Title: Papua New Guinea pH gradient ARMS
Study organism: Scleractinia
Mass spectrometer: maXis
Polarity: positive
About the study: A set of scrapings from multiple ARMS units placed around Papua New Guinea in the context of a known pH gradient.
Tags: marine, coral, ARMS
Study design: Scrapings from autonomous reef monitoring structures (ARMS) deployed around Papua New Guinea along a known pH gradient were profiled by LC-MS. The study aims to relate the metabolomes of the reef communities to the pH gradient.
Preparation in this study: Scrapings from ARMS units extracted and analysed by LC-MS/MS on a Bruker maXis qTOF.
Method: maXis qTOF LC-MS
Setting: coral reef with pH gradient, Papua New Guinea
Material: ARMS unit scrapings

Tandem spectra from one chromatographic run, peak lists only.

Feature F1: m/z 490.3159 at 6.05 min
104.106 [29]
105.109 [7]
116.101 [6]
146.981 [16]
155.057 [5]
160.106 [4]
184.073 [6]
195.003 [7]
197.009 [5]
204.957 [5]
220.936 [5]
261.147 [7]
280.944 [5]
296.941 [5]
307.276 [5]
331.190 [5]
357.250 [5]
375.229 [5]
387.226 [7]
430.783 [5]
431.250 [100]
432.255 [20]

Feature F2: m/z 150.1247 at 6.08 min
91.052 [5]
94.061 [4]
95.083 [5]
104.053 [4]
105.110 [3]
106.065 [9]
107.067 [5]
107.094 [4]
116.937 [4]
118.062 [7]
119.073 [8]
120.081 [27]
134.096 [80]
135.104 [100]
136.107 [22]

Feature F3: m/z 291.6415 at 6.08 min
91.054 [18]
95.089 [19]
104.108 [45]
105.069 [17]
109.103 [18]
112.990 [56]
118.920 [31]
121.108 [22]
136.935 [18]
158.042 [20]
162.946 [68]
167.044 [18]
184.075 [100]
192.959 [49]
209.009 [18]
210.058 [18]
224.106 [25]
226.019 [34]
255.127 [20]
264.044 [24]
272.164 [20]
286.089 [18]

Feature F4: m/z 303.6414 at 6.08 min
91.059 [23]
105.068 [29]
118.923 [29]
121.023 [22]
129.071 [26]
130.073 [29]
158.041 [28]
162.942 [23]
171.024 [22]
181.039 [26]
184.073 [100]
193.960 [23]
202.175 [25]
210.969 [27]
211.097 [28]
212.241 [57]
222.015 [24]
246.888 [24]
246.988 [36]
263.859 [25]
284.076 [30]
296.056 [22]

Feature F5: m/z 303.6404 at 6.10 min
101.947 [63]
104.104 [58]
124.998 [71]
175.030 [62]
184.075 [77]
184.134 [52]
189.030 [76]
192.966 [73]
205.120 [61]
211.905 [66]
212.238 [100]
215.089 [54]
219.065 [79]
219.953 [52]
228.975 [64]
229.035 [60]
234.992 [62]
246.044 [63]
253.942 [53]
257.185 [59]
259.998 [53]
296.066 [74]

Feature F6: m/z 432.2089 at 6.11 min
132.974 [6]
148.004 [100]
149.003 [14]
150.002 [8]
158.970 [8]
161.052 [7]
184.075 [5]
184.937 [7]
185.040 [8]
215.139 [6]
244.919 [7]
256.056 [9]
268.121 [8]
301.178 [6]
307.222 [6]
332.096 [8]
384.883 [8]
393.142 [6]
414.181 [6]
416.854 [7]
430.194 [6]
432.210 [12]

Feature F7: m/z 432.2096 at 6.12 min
110.105 [12]
130.975 [9]
148.003 [100]
149.028 [12]
149.098 [8]
150.016 [11]
182.114 [11]
188.923 [8]
188.994 [9]
197.020 [10]
200.937 [7]
206.982 [8]
218.908 [9]
258.180 [9]
282.163 [10]
306.210 [9]
328.273 [11]
341.158 [12]
365.090 [12]
373.227 [10]
386.164 [11]
430.200 [8]

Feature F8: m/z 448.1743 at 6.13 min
112.993 [60]
126.093 [62]
163.966 [73]
181.073 [81]
205.108 [76]
219.993 [62]
233.119 [67]
240.086 [74]
253.997 [88]
272.029 [81]
275.024 [59]
282.012 [78]
285.153 [81]
290.033 [57]
291.041 [67]
311.168 [57]
335.142 [57]
341.239 [63]
430.167 [100]
431.164 [85]
433.170 [76]
438.184 [62]

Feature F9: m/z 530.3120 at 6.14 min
104.108 [44]
105.109 [12]
146.982 [21]
158.962 [7]
166.952 [9]
168.085 [9]
239.889 [7]
251.235 [6]
325.277 [15]
337.665 [9]
381.109 [8]
417.151 [8]
427.216 [7]
428.235 [6]
437.198 [9]
469.269 [22]
470.265 [14]
471.247 [100]
472.249 [37]
475.284 [12]
527.357 [7]
530.315 [9]

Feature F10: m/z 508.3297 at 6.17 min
104.108 [39]
125.002 [10]
158.111 [9]
176.991 [18]
177.119 [10]
181.032 [9]
184.075 [100]
195.002 [20]
243.137 [11]
246.861 [10]
248.919 [10]
269.043 [18]
275.191 [10]
289.161 [9]
294.274 [9]
313.273 [29]
314.267 [9]
415.227 [14]
433.251 [12]
490.324 [15]
506.378 [10]
508.336 [12]

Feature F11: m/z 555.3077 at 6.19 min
135.004 [5]
155.008 [7]
177.029 [12]
233.091 [49]
233.142 [8]
234.108 [7]
235.090 [5]
251.125 [5]
252.117 [5]
259.065 [5]
264.928 [5]
287.191 [5]
289.155 [100]
290.158 [11]
307.165 [11]
319.247 [5]
350.911 [6]
412.866 [5]
423.095 [5]
455.841 [7]
493.236 [5]
496.289 [5]

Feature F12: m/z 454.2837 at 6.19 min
113.132 [6]
124.940 [6]
137.130 [6]
155.011 [7]
157.154 [7]
173.011 [10]
173.029 [9]
173.084 [7]
193.097 [7]
195.215 [6]
220.940 [10]
233.093 [7]
239.234 [11]
259.257 [6]
282.283 [11]
283.285 [6]
284.295 [7]
312.294 [7]
313.275 [100]
314.280 [28]
332.275 [6]
358.034 [6]

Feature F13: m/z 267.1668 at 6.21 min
98.984 [100]
104.106 [12]
106.110 [10]
112.993 [23]
118.919 [11]
124.994 [9]
130.027 [12]
135.054 [12]
135.923 [14]
136.932 [13]
154.942 [11]
159.043 [12]
162.947 [12]
163.946 [10]
166.981 [11]
173.066 [10]
180.956 [12]
184.075 [23]
195.950 [8]
216.024 [8]
220.913 [13]
226.021 [8]

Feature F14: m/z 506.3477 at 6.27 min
98.982 [4]
104.107 [100]
105.109 [15]
107.967 [4]
123.116 [4]
125.001 [11]
132.108 [4]
168.076 [5]
184.073 [35]
185.078 [6]
188.912 [5]
220.931 [4]
256.903 [4]
276.201 [4]
280.924 [4]
287.126 [4]
383.136 [5]
445.269 [36]
446.273 [8]
447.272 [9]
491.300 [4]
504.331 [4]

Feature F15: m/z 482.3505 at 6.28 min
104.107 [100]
105.108 [13]
106.112 [5]
107.969 [5]
125.000 [25]
125.094 [5]
129.989 [6]
166.062 [14]
168.070 [5]
168.111 [5]
184.074 [66]
185.077 [6]
199.034 [5]
262.929 [5]
295.157 [6]
324.022 [5]
327.207 [5]
339.305 [6]
386.255 [6]
400.871 [5]
424.303 [6]
464.347 [5]

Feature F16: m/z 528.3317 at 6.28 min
104.106 [66]
105.110 [7]
115.119 [8]
125.002 [9]
145.096 [7]
184.079 [11]
200.954 [7]
256.907 [8]
264.047 [8]
305.918 [8]
329.241 [7]
423.434 [13]
468.341 [7]
469.266 [100]
470.273 [30]
470.338 [11]
470.829 [8]
471.281 [7]
472.255 [7]
472.952 [7]
473.233 [8]
526.414 [8]

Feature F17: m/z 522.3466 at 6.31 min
104.107 [42]
143.109 [15]
180.958 [15]
184.074 [100]
185.076 [15]
206.050 [16]
236.153 [16]
241.009 [18]
242.997 [28]
246.040 [15]
247.780 [19]
261.009 [17]
264.063 [16]
270.023 [15]
280.074 [19]
288.045 [19]
312.128 [17]
339.291 [27]
445.270 [17]
456.209 [16]
460.351 [17]
482.442 [18]

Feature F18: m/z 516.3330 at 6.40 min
104.110 [21]
105.112 [12]
109.097 [13]
116.107 [14]
122.058 [11]
146.981 [13]
173.083 [12]
175.968 [12]
195.002 [23]
284.095 [13]
341.162 [12]
347.180 [13]
384.949 [11]
420.057 [11]
457.268 [100]
458.270 [11]
459.241 [31]
459.272 [16]
473.263 [24]
477.767 [13]
484.341 [12]
514.393 [12]

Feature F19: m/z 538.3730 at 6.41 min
65.945 [16]
104.106 [100]
107.967 [16]
124.999 [19]
135.001 [16]
151.129 [15]
184.073 [46]
200.950 [31]
224.113 [14]
243.034 [15]
246.053 [16]
256.900 [15]
263.933 [17]
318.954 [19]
325.265 [15]
449.207 [24]
450.194 [16]
477.233 [19]
486.262 [17]
495.344 [15]
498.228 [31]
538.379 [31]

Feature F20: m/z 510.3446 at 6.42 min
67.923 [5]
104.106 [30]
155.066 [5]
168.082 [5]
184.072 [100]
185.080 [6]
282.313 [5]
291.230 [4]
300.942 [4]
314.794 [4]
337.265 [5]
343.212 [4]
359.777 [5]
389.114 [6]
394.863 [6]
447.350 [6]
450.198 [12]
492.345 [7]
495.374 [5]
508.367 [4]
508.394 [6]
510.349 [17]

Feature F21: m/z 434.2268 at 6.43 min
131.082 [5]
139.089 [5]
145.098 [7]
146.933 [5]
148.004 [100]
148.067 [5]
149.006 [18]
149.999 [23]
158.105 [5]
162.127 [5]
179.107 [6]
188.916 [6]
195.005 [5]
196.013 [5]
203.177 [6]
313.277 [6]
330.280 [5]
335.159 [5]
350.104 [5]
354.178 [5]
369.150 [5]
432.219 [5]

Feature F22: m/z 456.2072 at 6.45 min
119.079 [44]
133.107 [57]
147.999 [40]
161.135 [45]
170.075 [62]
201.123 [63]
213.082 [47]
217.122 [44]
240.997 [60]
269.067 [48]
304.843 [57]
340.328 [45]
359.095 [83]
370.284 [49]
385.331 [48]
400.161 [47]
414.198 [75]
414.415 [39]
416.398 [42]
437.181 [48]
450.203 [55]
454.195 [100]

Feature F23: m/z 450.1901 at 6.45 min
149.013 [25]
208.968 [29]
219.106 [31]
222.977 [51]
259.141 [25]
261.147 [26]
262.290 [26]
269.024 [26]
287.168 [39]
299.085 [25]
303.045 [31]
312.061 [46]
318.069 [26]
330.068 [30]
331.196 [46]
343.199 [33]
352.088 [49]
391.241 [26]
392.116 [44]
430.168 [36]
432.184 [100]
433.187 [58]

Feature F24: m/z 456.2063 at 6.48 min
105.067 [59]
107.088 [50]
113.095 [44]
148.002 [41]
157.096 [46]
158.964 [47]
231.045 [59]
232.940 [44]
256.871 [58]
267.043 [47]
268.865 [56]
271.209 [50]
279.146 [48]
290.960 [53]
306.081 [56]
328.995 [40]
373.124 [42]
374.910 [50]
382.847 [48]
414.203 [100]
431.176 [56]
432.200 [81]

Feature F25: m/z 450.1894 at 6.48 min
107.967 [41]
173.954 [42]
199.051 [48]
203.019 [40]
204.963 [42]
218.986 [100]
236.000 [37]
242.139 [37]
255.152 [42]
278.026 [49]
278.146 [51]
307.190 [37]
314.178 [38]
317.070 [47]
327.081 [43]
327.182 [52]
352.102 [42]
379.203 [38]
380.984 [48]
387.335 [45]
432.185 [77]
433.320 [47]

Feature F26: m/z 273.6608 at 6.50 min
104.107 [97]
105.103 [28]
112.989 [69]
114.037 [25]
118.922 [26]
124.998 [27]
127.008 [29]
130.029 [32]
137.069 [26]
152.948 [28]
158.923 [29]
162.944 [27]
180.956 [25]
184.075 [100]
192.955 [35]
214.141 [26]
216.980 [27]
222.023 [26]
228.981 [28]
240.050 [28]
246.153 [29]
256.154 [28]

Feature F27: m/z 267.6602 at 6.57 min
104.107 [100]
112.992 [87]
113.992 [16]
118.923 [36]
125.001 [39]
131.000 [24]
133.096 [16]
136.930 [27]
140.033 [18]
160.928 [17]
162.945 [66]
167.032 [19]
172.949 [17]
180.957 [20]
182.958 [16]
184.075 [96]
192.956 [36]
193.960 [24]
210.972 [33]
226.010 [24]
236.981 [17]
240.034 [21]

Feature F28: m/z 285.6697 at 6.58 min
104.107 [100]
104.126 [18]
112.990 [40]
124.996 [16]
130.026 [18]
136.934 [45]
146.040 [19]
151.017 [16]
162.945 [23]
177.110 [17]
184.072 [57]
192.956 [29]
208.001 [24]
210.969 [39]
222.017 [20]
228.978 [15]
236.986 [33]
240.031 [26]
241.003 [16]
255.000 [16]
267.805 [24]
268.167 [21]

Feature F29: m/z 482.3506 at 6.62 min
104.106 [100]
105.107 [18]
111.118 [15]
125.000 [29]
144.062 [14]
150.068 [74]
158.937 [17]
168.080 [42]
184.075 [34]
185.121 [16]
194.931 [16]
199.141 [17]
223.169 [12]
341.307 [23]
342.336 [19]
371.146 [14]
386.418 [13]
420.210 [17]
461.209 [15]
462.364 [14]
466.150 [15]
480.378 [35]

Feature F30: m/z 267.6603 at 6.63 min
98.984 [59]
104.106 [98]
112.990 [33]
118.922 [31]
119.038 [23]
119.930 [24]
121.018 [25]
130.029 [25]
131.001 [23]
136.928 [40]
141.002 [23]
149.030 [25]
162.949 [40]
180.954 [48]
184.075 [81]
192.957 [100]
193.965 [30]
198.965 [39]
210.968 [56]
228.980 [24]
236.989 [28]
252.261 [25]
